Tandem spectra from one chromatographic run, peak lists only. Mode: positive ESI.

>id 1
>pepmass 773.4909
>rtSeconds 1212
755.644 = 5
755.503 = 8
737.477 = 3
719.496 = 4
613.573 = 4
613.476 = 14
612.476 = 34
611.463 = 100
609.463 = 4
593.444 = 3
541.390 = 5
496.309 = 3
423.262 = 3
367.323 = 3
336.257 = 10
335.255 = 38
334.246 = 4
333.240 = 25
261.217 = 4
260.205 = 4
259.204 = 26
257.187 = 5
241.194 = 8
184.070 = 4
173.128 = 5
161.128 = 9
149.131 = 4
145.093 = 3

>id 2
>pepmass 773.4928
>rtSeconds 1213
755.511 = 5
738.469 = 6
737.486 = 4
702.546 = 4
678.505 = 3
678.452 = 4
652.426 = 4
613.480 = 10
612.474 = 37
611.643 = 7
611.465 = 100
594.522 = 4
593.471 = 6
403.251 = 5
336.259 = 6
335.255 = 36
334.244 = 5
333.238 = 19
261.216 = 5
260.213 = 4
259.297 = 4
259.204 = 33
241.192 = 9
184.070 = 5
173.132 = 5
135.115 = 5
109.104 = 5
97.026 = 4

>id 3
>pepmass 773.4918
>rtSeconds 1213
755.653 = 4
755.514 = 5
754.556 = 4
737.481 = 6
701.454 = 6
689.506 = 4
636.517 = 4
623.526 = 4
613.457 = 9
612.472 = 43
611.685 = 7
611.469 = 100
593.457 = 4
538.447 = 4
495.287 = 4
385.232 = 4
337.303 = 4
336.263 = 6
335.259 = 34
334.244 = 5
333.241 = 11
260.212 = 5
259.210 = 24
241.203 = 6
175.165 = 5
161.131 = 4
147.117 = 4
145.099 = 4

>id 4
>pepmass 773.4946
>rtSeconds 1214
756.521 = 5
755.603 = 3
755.522 = 8
720.483 = 3
701.434 = 3
677.533 = 4
613.455 = 7
612.470 = 48
611.686 = 4
611.463 = 100
594.454 = 5
593.456 = 5
503.355 = 4
367.238 = 4
336.263 = 9
335.255 = 35
334.251 = 4
333.243 = 23
299.208 = 4
261.219 = 5
260.211 = 6
259.203 = 34
241.202 = 7
199.142 = 4
184.073 = 7
173.132 = 3
127.034 = 3
123.116 = 4

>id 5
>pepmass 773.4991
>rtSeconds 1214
756.519 = 4
755.517 = 4
754.522 = 4
737.489 = 6
719.468 = 4
635.445 = 4
623.483 = 3
613.467 = 11
612.746 = 4
612.470 = 34
611.464 = 100
594.450 = 4
593.432 = 7
336.258 = 7
335.255 = 33
333.240 = 16
267.204 = 4
261.230 = 6
260.214 = 4
259.203 = 29
257.189 = 4
241.201 = 8
187.143 = 5
184.070 = 4
161.137 = 4
145.112 = 4
135.116 = 4
127.038 = 4

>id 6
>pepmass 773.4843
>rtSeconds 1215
755.564 = 7
755.507 = 5
752.823 = 4
737.509 = 4
613.458 = 11
612.467 = 35
611.460 = 100
593.466 = 3
519.420 = 4
351.261 = 4
337.293 = 4
336.268 = 5
335.259 = 33
334.243 = 5
333.246 = 17
331.231 = 5
261.223 = 5
260.209 = 4
259.203 = 28
241.190 = 3
184.074 = 3
131.098 = 4
121.100 = 3

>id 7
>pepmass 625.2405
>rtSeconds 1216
609.276 = 82
543.341 = 76
538.333 = 87
538.250 = 100
536.292 = 72
522.283 = 82
521.244 = 84
302.244 = 74
301.215 = 75

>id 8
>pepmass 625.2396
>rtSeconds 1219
609.368 = 19
609.265 = 25
608.345 = 37
608.274 = 100
607.247 = 47
582.269 = 28
581.319 = 29
581.267 = 36
566.386 = 20
566.249 = 29
565.249 = 45
539.258 = 26
538.244 = 67
521.254 = 23
315.208 = 31

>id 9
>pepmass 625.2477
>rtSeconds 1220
608.244 = 100
581.280 = 83
566.270 = 58
539.254 = 55
538.250 = 73
521.245 = 55
493.264 = 42
313.293 = 45

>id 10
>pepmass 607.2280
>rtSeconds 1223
592.646 = 90
592.263 = 89
301.219 = 100

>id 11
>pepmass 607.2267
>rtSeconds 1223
548.231 = 100
547.229 = 85
416.225 = 81
315.176 = 80
312.214 = 71
299.193 = 72

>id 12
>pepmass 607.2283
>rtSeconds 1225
605.377 = 34
548.248 = 44
547.510 = 34
547.248 = 56
547.200 = 82
332.203 = 27
301.214 = 100
231.142 = 29
177.089 = 53

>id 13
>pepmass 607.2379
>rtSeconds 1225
605.363 = 59
547.247 = 59
346.273 = 45
301.220 = 100
177.087 = 62

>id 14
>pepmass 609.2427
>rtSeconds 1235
607.403 = 30
592.384 = 26
592.266 = 34
591.270 = 100
575.349 = 25
544.946 = 25
499.341 = 27
459.210 = 27
333.266 = 25
273.144 = 30

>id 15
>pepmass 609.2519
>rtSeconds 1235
593.361 = 22
592.263 = 40
591.281 = 100
531.234 = 24
332.257 = 31
315.187 = 25
299.199 = 23
257.136 = 28
147.109 = 30

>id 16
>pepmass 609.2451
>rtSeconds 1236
593.244 = 21
592.251 = 26
591.341 = 48
591.258 = 100
550.266 = 19
531.231 = 21
469.791 = 15
301.216 = 16
277.163 = 21

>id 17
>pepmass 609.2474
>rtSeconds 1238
593.277 = 5
592.261 = 42
591.256 = 100
559.239 = 13
550.244 = 5
531.237 = 12

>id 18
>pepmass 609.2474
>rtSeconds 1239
593.253 = 5
592.265 = 33
591.259 = 100
560.233 = 5
559.241 = 11
550.257 = 5
531.237 = 15

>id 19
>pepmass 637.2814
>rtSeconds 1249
583.247 = 10
582.302 = 27
582.236 = 48
581.240 = 100
525.192 = 14
393.092 = 15
282.915 = 7

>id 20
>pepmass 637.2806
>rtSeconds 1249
583.332 = 8
583.255 = 11
582.356 = 8
582.239 = 36
581.438 = 11
581.241 = 100
526.197 = 6
525.170 = 10
393.079 = 7
291.197 = 6
96.083 = 7

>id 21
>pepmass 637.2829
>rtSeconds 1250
583.244 = 6
582.238 = 39
581.240 = 100
525.169 = 9
393.094 = 9
189.074 = 5

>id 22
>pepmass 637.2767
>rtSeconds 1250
583.240 = 5
582.368 = 6
582.253 = 26
581.240 = 100
525.177 = 16
422.233 = 6
393.178 = 6

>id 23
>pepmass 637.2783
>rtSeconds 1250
583.284 = 8
583.213 = 6
582.332 = 9
582.258 = 12
581.242 = 100
526.177 = 6
525.191 = 8
393.077 = 9
337.057 = 6
335.132 = 6
273.203 = 7

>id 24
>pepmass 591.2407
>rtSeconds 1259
589.384 = 83
589.247 = 100
589.175 = 59
531.216 = 55
285.238 = 50
273.176 = 63

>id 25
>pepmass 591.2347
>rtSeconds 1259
589.368 = 100
589.257 = 59
573.370 = 28
455.289 = 27
299.200 = 29

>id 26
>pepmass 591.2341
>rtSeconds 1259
589.372 = 100
589.248 = 66
572.027 = 49
562.558 = 47
342.295 = 48

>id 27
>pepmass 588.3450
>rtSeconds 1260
570.366 = 100

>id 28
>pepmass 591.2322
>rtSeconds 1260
589.375 = 100
299.198 = 27

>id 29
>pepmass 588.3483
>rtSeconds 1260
570.367 = 100

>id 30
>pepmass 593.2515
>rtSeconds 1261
591.257 = 100
328.139 = 8
299.155 = 7
177.102 = 12

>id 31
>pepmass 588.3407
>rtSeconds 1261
570.353 = 100

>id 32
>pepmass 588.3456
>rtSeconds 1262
570.343 = 100
277.144 = 33
271.116 = 32
229.139 = 38
211.108 = 35

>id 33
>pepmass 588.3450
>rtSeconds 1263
570.361 = 100
320.160 = 76
315.216 = 51
229.202 = 66

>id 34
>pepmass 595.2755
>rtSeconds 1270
595.280 = 19
593.273 = 100

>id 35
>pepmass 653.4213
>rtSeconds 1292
595.174 = 8
594.161 = 7
336.219 = 6
335.221 = 26
319.225 = 9
318.215 = 18
317.209 = 52
313.179 = 5
302.218 = 11
301.212 = 100
299.198 = 23
229.116 = 6
207.096 = 7
205.125 = 9
191.105 = 6
178.103 = 7
177.088 = 44

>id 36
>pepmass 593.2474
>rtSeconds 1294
533.254 = 100
301.217 = 27
291.237 = 23
206.076 = 22

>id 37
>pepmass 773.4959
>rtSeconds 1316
756.513 = 5
755.515 = 4
738.501 = 5
613.489 = 6
613.418 = 4
612.469 = 41
611.470 = 100
593.412 = 5
523.449 = 4
421.254 = 5
398.240 = 10
351.262 = 4
336.258 = 6
335.257 = 38
333.236 = 18
331.230 = 4
313.239 = 4
261.233 = 6
259.248 = 11
259.204 = 5
241.202 = 7
203.150 = 5
184.073 = 9
149.129 = 4
107.089 = 4

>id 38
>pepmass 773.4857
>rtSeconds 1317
756.487 = 4
755.525 = 5
737.614 = 4
737.495 = 7
721.589 = 5
720.467 = 4
635.771 = 4
613.480 = 6
612.473 = 35
611.464 = 100
594.462 = 5
593.472 = 6
555.456 = 4
461.332 = 5
403.242 = 4
353.295 = 4
336.258 = 6
335.256 = 31
333.244 = 18
262.221 = 4
261.213 = 6
259.204 = 17
242.188 = 4
241.191 = 4
176.179 = 4
149.134 = 7
147.113 = 4
117.881 = 4

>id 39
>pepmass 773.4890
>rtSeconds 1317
756.530 = 4
755.505 = 4
737.496 = 3
719.502 = 4
654.478 = 3
613.473 = 7
612.462 = 32
611.464 = 100
609.444 = 5
594.467 = 3
593.466 = 4
351.242 = 4
336.276 = 4
335.256 = 27
333.239 = 11
261.213 = 9
259.207 = 17
231.191 = 4
229.106 = 3
175.153 = 4
161.142 = 4
95.085 = 3

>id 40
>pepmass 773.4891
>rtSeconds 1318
756.517 = 3
755.503 = 5
738.512 = 3
720.497 = 3
701.450 = 5
613.472 = 7
612.466 = 42
611.461 = 100
593.443 = 5
336.260 = 6
335.258 = 25
334.250 = 5
333.236 = 13
261.216 = 5
260.200 = 5
259.204 = 17
257.191 = 3
241.192 = 3
161.125 = 3
147.114 = 4
123.069 = 3
121.105 = 3

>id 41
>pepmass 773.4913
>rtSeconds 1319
756.487 = 3
755.514 = 5
737.465 = 4
719.494 = 3
613.481 = 10
612.467 = 46
611.466 = 100
593.471 = 5
336.267 = 5
335.256 = 23
334.247 = 4
333.243 = 19
261.224 = 4
260.210 = 5
259.206 = 14
241.201 = 4
173.139 = 4
121.101 = 4

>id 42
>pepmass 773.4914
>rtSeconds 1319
755.496 = 7
719.491 = 4
701.472 = 4
613.472 = 9
612.658 = 4
612.463 = 37
611.464 = 100
609.458 = 3
593.447 = 7
336.272 = 8
335.257 = 23
334.250 = 4
333.243 = 13
261.219 = 5
260.212 = 4
259.206 = 19
241.189 = 9
161.135 = 3

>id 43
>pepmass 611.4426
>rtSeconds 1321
594.468 = 16
593.436 = 28
587.551 = 14
537.397 = 13
463.373 = 12
449.414 = 12
449.339 = 15
337.275 = 15
336.265 = 29
335.260 = 59
334.277 = 20
333.242 = 46
285.221 = 13
261.227 = 26
259.200 = 100
241.192 = 35
199.152 = 16
194.227 = 13
161.135 = 24
147.109 = 27
135.117 = 11
133.098 = 19
125.098 = 12
121.106 = 15
109.098 = 14
107.083 = 18
79.055 = 25
67.054 = 12

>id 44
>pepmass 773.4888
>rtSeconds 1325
755.498 = 3
737.493 = 3
701.481 = 3
613.480 = 11
612.465 = 51
611.464 = 100
593.460 = 6
527.441 = 4
519.455 = 3
495.294 = 4
403.237 = 4
349.212 = 3
337.266 = 4
336.254 = 5
335.259 = 31
334.266 = 3
333.238 = 20
261.224 = 5
260.211 = 8
259.206 = 16
241.196 = 3
161.132 = 4
149.134 = 3
147.115 = 3
121.098 = 4
95.085 = 3
91.038 = 4

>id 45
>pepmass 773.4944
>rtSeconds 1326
755.535 = 5
755.488 = 4
737.508 = 9
613.486 = 6
612.465 = 39
611.465 = 100
593.462 = 9
489.356 = 4
336.265 = 3
335.255 = 21
334.246 = 4
333.243 = 13
260.215 = 4
259.207 = 21
241.198 = 5
231.212 = 3
147.115 = 4
121.100 = 4
95.089 = 4

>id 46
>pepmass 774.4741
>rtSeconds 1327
755.515 = 5
738.503 = 3
737.481 = 4
701.471 = 5
614.478 = 4
613.469 = 9
612.654 = 3
612.470 = 41
611.467 = 100
593.457 = 6
357.231 = 3
337.261 = 5
336.258 = 8
335.258 = 30
334.239 = 7
333.245 = 14
331.220 = 3
261.217 = 4
260.210 = 8
259.205 = 18
257.185 = 4
243.201 = 4
241.200 = 4
161.128 = 5
147.115 = 3
95.085 = 5

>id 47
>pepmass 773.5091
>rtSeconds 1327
773.512 = 24
756.475 = 5
755.497 = 5
737.486 = 4
719.478 = 4
701.487 = 4
613.490 = 10
612.464 = 37
611.464 = 100
593.538 = 5
593.448 = 5
351.267 = 3
336.257 = 4
335.255 = 29
333.236 = 12
261.228 = 3
260.207 = 4
259.204 = 21
161.132 = 4
135.116 = 4
95.085 = 4

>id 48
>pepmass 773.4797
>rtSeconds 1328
755.528 = 4
737.515 = 3
719.469 = 3
613.466 = 12
612.474 = 37
611.469 = 100
593.456 = 5
336.256 = 5
335.257 = 24
334.255 = 5
333.241 = 16
261.228 = 3
260.209 = 3
259.204 = 28
241.197 = 4
161.130 = 4
135.119 = 4
109.098 = 4

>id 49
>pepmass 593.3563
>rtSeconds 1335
591.255 = 9
576.322 = 5
471.278 = 5
315.287 = 5
302.221 = 20
301.214 = 51
300.206 = 5
299.205 = 8
217.119 = 7
192.104 = 8
191.108 = 6
178.094 = 15
177.090 = 100
121.106 = 5
67.060 = 6

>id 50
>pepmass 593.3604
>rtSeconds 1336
591.301 = 8
302.220 = 11
301.220 = 49
299.193 = 5
292.183 = 5
273.145 = 8
257.155 = 5
254.114 = 6
231.139 = 12
203.118 = 5
191.112 = 16
178.134 = 6
178.096 = 7
177.090 = 100
175.179 = 6
175.059 = 5
173.097 = 5
163.073 = 8
123.116 = 7
109.111 = 6

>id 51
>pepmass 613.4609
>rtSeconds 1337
596.500 = 40
595.479 = 39
337.293 = 33
336.260 = 31
335.255 = 100
334.255 = 22
333.246 = 36
329.270 = 22
324.776 = 22
261.215 = 95
259.212 = 49
199.129 = 20
193.155 = 27
159.115 = 24
133.101 = 25
123.117 = 20
121.095 = 20
113.105 = 23
109.100 = 45
95.082 = 37
81.072 = 34

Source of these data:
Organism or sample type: Eremophila elderi
Mass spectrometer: micrOTOF-Q II
Sample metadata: material: leaf extract; phylogenetic clade: h12; setting: eremean
Study: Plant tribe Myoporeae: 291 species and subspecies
